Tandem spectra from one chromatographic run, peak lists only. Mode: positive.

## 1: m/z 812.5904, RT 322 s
m/z 184.0726 = 15, 754.5344 = 100, 812.5900 = 29.

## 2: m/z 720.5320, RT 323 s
m/z 100.1128 = 2, 184.0723 = 7, 280.2631 = 2, 346.0165 = 1, 461.7895 = 1, 500.4863 = 10, 518.4943 = 12, 519.4965 = 1, 540.4963 = 1, 558.5005 = 1, 621.3157 = 3, 621.3453 = 4, 636.4126 = 2, 650.4251 = 2, 680.4311 = 5, 690.9919 = 9, 718.2336 = 2, 720.5354 = 100.

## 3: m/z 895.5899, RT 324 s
m/z 184.0734 = 20, 683.5530 = 1, 701.5601 = 100, 723.5453 = 1, 895.5831 = 19.

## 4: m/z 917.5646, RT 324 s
m/z 540.4805 = 6, 664.4669 = 17, 723.5396 = 100, 917.5751 = 12.

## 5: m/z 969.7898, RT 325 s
m/z 117.0910 = 4, 175.1325 = 9, 233.1732 = 5, 233.1932 = 2, 291.2050 = 2, 349.2721 = 2, 407.3113 = 3, 657.4830 = 97, 723.5256 = 3, 723.5558 = 3, 775.5837 = 2, 801.5073 = 2, 845.5032 = 3, 865.5112 = 2, 907.4427 = 4, 909.5175 = 2, 952.7686 = 28, 969.8000 = 100.

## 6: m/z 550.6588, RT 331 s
m/z 59.0632 = 100, 356.3318 = 19, 497.4342 = 23, 548.8640 = 12, 548.8987 = 18.

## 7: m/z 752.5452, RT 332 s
m/z 184.0734 = 100, 237.2240 = 5, 369.3510 = 6, 528.4971 = 11, 536.6820 = 8, 558.2944 = 8, 567.4939 = 13, 569.4498 = 26, 569.4777 = 7, 569.5107 = 6, 652.4464 = 6, 652.4626 = 18, 693.4296 = 9, 693.4897 = 12, 701.5383 = 7, 711.5057 = 11, 711.5472 = 15, 717.3867 = 7.

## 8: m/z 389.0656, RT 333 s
m/z 116.9680 = 29, 134.9794 = 5, 152.9886 = 2, 195.0365 = 100, 329.0099 = 2, 371.0555 = 20, 389.0681 = 7.

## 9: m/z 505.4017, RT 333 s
m/z 59.0624 = 100, 60.9046 = 3, 165.0900 = 7, 195.0366 = 2, 445.3605 = 5, 470.3674 = 8.

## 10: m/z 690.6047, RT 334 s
m/z 86.0973 = 2, 124.9995 = 3, 184.0737 = 100, 185.0761 = 22, 672.5502 = 4, 688.3576 = 2.

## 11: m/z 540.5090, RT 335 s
m/z 59.0632 = 30, 89.0665 = 4, 133.0840 = 7, 195.0400 = 29, 264.2586 = 7, 327.2071 = 40, 346.3235 = 8, 523.3900 = 6, 523.4207 = 19, 540.5167 = 100.

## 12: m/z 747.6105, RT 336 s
m/z 125.0022 = 1, 184.0738 = 42, 689.5565 = 100, 729.5826 = 2, 747.6016 = 81.

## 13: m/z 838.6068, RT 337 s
m/z 184.0731 = 12, 561.5218 = 2, 753.5253 = 2, 780.5555 = 100, 821.5743 = 1, 838.6067 = 15.

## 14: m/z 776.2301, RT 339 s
m/z 184.0745 = 13, 223.0635 = 5, 266.9959 = 8, 281.0536 = 17, 297.0835 = 7, 341.0191 = 18, 355.0699 = 43, 371.1017 = 37, 389.1163 = 4, 429.0909 = 18, 445.1200 = 24, 503.1066 = 16, 519.1473 = 3, 593.4553 = 18, 717.4518 = 22, 730.5404 = 14, 741.1928 = 16, 776.2352 = 100.

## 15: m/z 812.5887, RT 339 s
m/z 184.0737 = 14, 626.5268 = 1, 627.5327 = 5, 752.5164 = 4, 754.5392 = 100.

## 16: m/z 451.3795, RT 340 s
m/z 59.0622 = 22, 151.0746 = 11, 165.0890 = 14, 177.0901 = 18, 191.1106 = 10, 257.1158 = 7, 265.1801 = 12, 279.1929 = 8, 293.2075 = 9, 307.2415 = 20, 321.2531 = 13, 335.2611 = 11, 367.2033 = 16, 373.3593 = 15, 390.9720 = 18, 391.3260 = 12, 409.3393 = 24, 451.3788 = 100.

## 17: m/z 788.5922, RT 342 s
m/z 184.0736 = 19, 594.4926 = 1, 730.5372 = 100, 788.5951 = 30.

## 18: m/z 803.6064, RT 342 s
m/z 184.0727 = 5, 203.1433 = 2, 204.1454 = 2, 219.1745 = 100, 220.1777 = 79, 221.1808 = 20, 620.4766 = 4, 730.4684 = 3, 744.4641 = 4, 785.5286 = 1, 786.5311 = 30.

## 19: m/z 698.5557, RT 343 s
m/z 195.0337 = 3, 250.2546 = 3, 262.2538 = 37, 262.2780 = 4, 264.2664 = 4, 280.2652 = 7, 369.3629 = 4, 500.4785 = 8, 515.4480 = 4, 518.4943 = 56, 616.4339 = 3, 639.4380 = 5, 639.4695 = 11, 680.5419 = 100, 680.5882 = 10, 681.4143 = 4, 681.5194 = 8, 698.5491 = 66.

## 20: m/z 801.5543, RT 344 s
m/z 203.1430 = 8, 219.1743 = 100, 219.7964 = 3, 219.9297 = 3, 220.0210 = 2, 220.1450 = 7, 220.2604 = 1, 560.2752 = 1, 566.3537 = 2, 616.3381 = 2, 672.3949 = 2, 728.4622 = 8, 784.5239 = 36, 798.9777 = 3, 801.5483 = 54.

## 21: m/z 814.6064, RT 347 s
m/z 184.0736 = 14, 756.5527 = 100, 814.6065 = 17.

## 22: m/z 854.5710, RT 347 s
m/z 184.0734 = 14, 573.4854 = 1, 577.5194 = 11, 600.2992 = 1, 671.4879 = 1, 794.5021 = 1, 795.4745 = 1, 837.5444 = 1, 854.5654 = 100.

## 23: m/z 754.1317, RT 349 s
m/z 124.9977 = 3, 184.0725 = 100, 185.0829 = 2, 542.4747 = 5, 571.4507 = 5, 666.4916 = 1, 667.4666 = 5, 703.5841 = 8, 704.5701 = 12, 705.5790 = 4, 725.5308 = 4, 726.5596 = 20, 727.5831 = 6, 744.4914 = 2.

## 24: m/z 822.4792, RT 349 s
m/z 184.0681 = 2, 184.0798 = 2, 579.5391 = 4, 639.5254 = 3, 704.5596 = 1, 725.5608 = 14, 762.5267 = 5, 762.5504 = 1, 762.5800 = 6, 764.5402 = 6, 764.5779 = 8, 764.6088 = 2, 792.5029 = 2, 822.4909 = 100.

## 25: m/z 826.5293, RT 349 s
m/z 146.9846 = 1, 184.0746 = 8, 503.2969 = 1, 643.4711 = 16, 725.5590 = 2, 725.6030 = 2, 767.4551 = 11, 767.4935 = 3, 767.5361 = 1, 768.5549 = 22, 768.5958 = 2, 804.5711 = 2, 826.5327 = 100.

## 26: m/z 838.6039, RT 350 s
m/z 184.0735 = 13, 780.5546 = 100, 838.6070 = 16.

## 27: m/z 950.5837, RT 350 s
m/z 184.0737 = 11, 756.5553 = 100, 950.5820 = 29.

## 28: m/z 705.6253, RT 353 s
m/z 86.0972 = 2, 125.0001 = 4, 184.0736 = 100, 185.0765 = 46, 186.0778 = 21, 687.5663 = 8, 703.3196 = 5.

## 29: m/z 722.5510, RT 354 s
m/z 184.0727 = 2, 280.2651 = 2, 346.0133 = 1, 462.7995 = 2, 502.4990 = 10, 503.5031 = 1, 520.5108 = 9, 631.0101 = 1, 638.4174 = 1, 652.4328 = 1, 656.4485 = 1, 682.4486 = 4, 693.0130 = 7, 693.5038 = 1, 703.5668 = 1, 720.2251 = 1, 720.2524 = 1, 722.5500 = 100.

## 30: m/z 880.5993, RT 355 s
m/z 520.5068 = 2, 521.5139 = 5, 603.5353 = 100, 781.5589 = 1, 845.6170 = 7, 863.5824 = 24.

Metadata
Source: Homo sapiens
This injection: treatment: electroconvulsive therapy; material: blood plasma; method: QTOF positive mode; clinical group: treatment-resistant depression; time: about 3 weeks, before tenth ECT
Study: Metabolomics Workbench ST000775 - GNPS - Michigan Biomarkers for Refractory Depression (Bluebird) metabolomics pilot study
